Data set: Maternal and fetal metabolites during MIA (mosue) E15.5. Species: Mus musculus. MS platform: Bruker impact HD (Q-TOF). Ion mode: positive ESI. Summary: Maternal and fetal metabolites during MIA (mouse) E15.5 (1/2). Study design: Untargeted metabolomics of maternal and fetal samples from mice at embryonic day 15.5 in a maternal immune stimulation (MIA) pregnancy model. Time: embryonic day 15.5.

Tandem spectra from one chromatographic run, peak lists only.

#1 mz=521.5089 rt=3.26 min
<productMz>294.911 299.991 303.907 321.930 330.959 340.913 363.928 396.913 399.480 405.894 433.492 443.221 451.976 458.938 489.504 498.492 507.494 519.498</productMz>
<relInt>18 13 12 15 13 13 13 16 14 12 16 22 14 14 14 100 48 15</relInt>

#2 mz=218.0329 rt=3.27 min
<productMz>98.974 116.982 134.995 139.006 143.079 157.082 158.009 158.999 168.997 175.965 177.007 183.102 192.961 194.946 194.988 195.015 195.959 198.994</productMz>
<relInt>100 30 17 14 9 9 13 36 9 9 73 11 9 13 10 25 15 15</relInt>

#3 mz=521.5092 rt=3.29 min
<productMz>136.067 236.986 238.055 247.100 278.896 303.885 321.930 330.953 377.466 426.072 438.211 489.410 498.490 498.983 499.056 503.738 507.491 508.003</productMz>
<relInt>15 12 10 12 11 12 17 11 22 13 13 12 100 14 12 11 22 20</relInt>

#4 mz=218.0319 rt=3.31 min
<productMz>85.944 114.951 116.983 133.926 136.961 157.971 158.997 173.133 176.023 177.007 192.018 195.015 196.093 198.979 200.031 201.012 204.048 215.022</productMz>
<relInt>24 23 17 21 20 17 54 17 40 100 22 17 28 21 23 17 21 26</relInt>

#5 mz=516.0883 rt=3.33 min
<productMz>136.063 150.969 153.063 238.016 280.911 281.962 284.022 349.044 386.283 386.803 422.423 422.975 434.337 447.030 482.567 510.974 513.740 516.090</productMz>
<relInt>100 8 8 9 8 10 7 8 8 8 9 8 13 14 11 10 11 61</relInt>

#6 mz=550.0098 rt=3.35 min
<productMz>115.957 187.105 299.068 451.965 462.911 489.902 510.494 520.014 526.497 526.931 526.991 527.492 527.998 528.491 529.005 531.501 532.505 542.640</productMz>
<relInt>21 12 12 11 11 11 19 20 27 11 100 24 48 12 17 16 12 12</relInt>

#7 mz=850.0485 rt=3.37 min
<productMz>244.926 247.026 248.894 299.938 337.947 339.926 391.216 401.040 517.772 562.869 563.958 629.351 661.234 676.014 808.001 808.968 809.000 850.051</productMz>
<relInt>8 8 9 8 7 6 14 8 10 8 9 7 6 7 100 8 14 47</relInt>

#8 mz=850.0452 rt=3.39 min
<productMz>175.981 185.948 229.922 277.125 301.130 313.147 328.963 384.913 385.678 451.957 471.966 543.964 590.022 611.096 647.064 807.999 809.022 850.053</productMz>
<relInt>8 8 8 9 8 12 14 12 10 15 11 11 9 11 10 100 20 33</relInt>

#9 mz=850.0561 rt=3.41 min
<productMz>152.066 183.957 281.065 330.032 342.994 343.966 439.983 460.988 564.052 594.175 675.360 675.980 785.546 804.766 807.996 808.932 808.995 850.053</productMz>
<relInt>9 6 7 7 8 7 6 7 6 7 6 16 10 6 100 7 17 50</relInt>

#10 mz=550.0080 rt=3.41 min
<productMz>115.961 133.972 368.868 398.195 424.474 453.095 465.354 526.990 527.496 527.994 529.484 531.511 532.013 532.189 533.306 537.513 538.505 540.500</productMz>
<relInt>18 22 12 13 15 16 14 100 33 33 14 23 31 13 12 13 37 15</relInt>

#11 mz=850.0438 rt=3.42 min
<productMz>80.949 259.951 276.001 286.047 298.092 431.950 433.340 518.795 543.964 598.357 714.675 719.844 727.076 807.994 808.999 810.014 848.019 850.048</productMz>
<relInt>7 7 8 6 11 9 7 6 12 7 10 7 7 100 19 11 8 34</relInt>

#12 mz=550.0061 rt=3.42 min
<productMz>115.954 136.061 230.980 248.908 335.797 411.079 412.364 447.712 479.732 498.494 502.738 526.994 527.977 530.484 531.509 532.005 536.996 538.770</productMz>
<relInt>12 35 10 10 12 11 16 13 14 10 14 100 11 14 31 24 27 11</relInt>

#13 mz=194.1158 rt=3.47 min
<productMz>89.060 116.987 129.993 135.044 149.008 152.935 153.979 160.055 167.027 171.987 174.972 176.979 176.998 184.055 192.010 194.114</productMz>
<relInt>6 7 6 25 6 7 21 5 4 29 6 7 4 8 8 100</relInt>

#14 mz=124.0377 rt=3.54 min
<productMz>78.033 80.046 99.945 106.025 113.963 114.009 114.961 124.038</productMz>
<relInt>5 4 8 9 6 4 4 100</relInt>

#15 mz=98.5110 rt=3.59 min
<productMz>77.996 82.996 87.003 89.001 92.000</productMz>
<relInt>33 37 100 44 50</relInt>

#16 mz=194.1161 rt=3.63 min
<productMz>89.057 99.984 102.971 115.999 130.963 135.042 136.077 148.968 152.945 153.947 173.999 194.118</productMz>
<relInt>9 5 8 6 7 17 9 5 7 7 6 100</relInt>

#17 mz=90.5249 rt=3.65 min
<productMz>78.001 79.000 79.020 82.995 87.003 88.005</productMz>
<relInt>40 8 10 15 100 9</relInt>

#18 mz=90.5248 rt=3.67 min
<productMz>77.997 79.014 82.996 83.999 87.003 88.001 88.021</productMz>
<relInt>41 13 10 12 100 8 7</relInt>

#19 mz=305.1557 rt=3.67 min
<productMz>97.991 113.054 136.928 137.057 147.112 164.913 185.014 190.044 199.169 224.023 243.038 244.124 246.032 263.043 275.921 281.013 284.980 305.155</productMz>
<relInt>10 13 9 8 8 10 7 9 7 9 12 8 7 8 7 10 8 100</relInt>

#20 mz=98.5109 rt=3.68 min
<productMz>77.994 87.003 96.013</productMz>
<relInt>29 100 56</relInt>

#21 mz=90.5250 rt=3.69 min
<productMz>77.999 87.003 87.081 88.001 88.022</productMz>
<relInt>36 100 5 11 6</relInt>

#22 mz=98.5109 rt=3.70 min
<productMz>78.001 85.978 87.006 96.004 96.020</productMz>
<relInt>100 74 92 45 60</relInt>

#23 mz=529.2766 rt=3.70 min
<productMz>84.038 84.080 102.040 106.048 129.101 217.081 218.084 227.125 308.156 402.209 403.885 453.277 498.284 515.284 524.520 524.777 527.596 529.269</productMz>
<relInt>23 46 18 100 29 15 24 16 15 16 15 34 17 20 33 20 19 22</relInt>

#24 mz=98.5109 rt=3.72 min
<productMz>77.998 82.996 87.003 96.008</productMz>
<relInt>19 23 100 33</relInt>

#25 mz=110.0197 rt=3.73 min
<productMz>77.998 86.005 87.005 96.012 96.999 99.012 99.947 102.009</productMz>
<relInt>100 15 63 58 19 52 74 30</relInt>

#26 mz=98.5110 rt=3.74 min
<productMz>77.997 86.006 87.004 96.009</productMz>
<relInt>17 50 100 27</relInt>

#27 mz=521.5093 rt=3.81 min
<productMz>220.966 252.980 292.034 344.008 345.875 370.110 427.873 433.494 433.933 444.922 490.519 498.496 498.985 507.497 507.996 510.003 519.010 519.501</productMz>
<relInt>8 9 9 8 10 8 9 8 9 9 9 100 12 58 12 30 9 9</relInt>

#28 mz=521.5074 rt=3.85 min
<productMz>84.077 169.060 256.965 302.991 313.667 342.907 388.452 452.476 454.934 490.257 498.491 498.939 498.990 505.503 507.501 507.994 509.992 511.495</productMz>
<relInt>8 10 10 8 8 10 9 8 10 15 100 9 14 9 34 8 10 8</relInt>

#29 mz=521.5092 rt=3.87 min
<productMz>148.059 324.223 331.946 364.879 395.483 396.475 442.489 451.500 478.960 489.491 493.836 498.491 498.996 500.488 507.498 508.001 518.573 519.173</productMz>
<relInt>11 11 9 9 15 10 21 9 10 22 9 100 27 9 57 20 10 9</relInt>

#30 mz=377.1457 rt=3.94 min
<productMz>172.081 220.950 227.970 243.087 249.056 262.976 277.012 284.050 310.929 311.172 318.136 318.867 321.973 338.044 348.015 359.139 361.129 377.146</productMz>
<relInt>9 13 9 38 11 13 10 9 9 10 11 14 15 9 12 11 10 100</relInt>
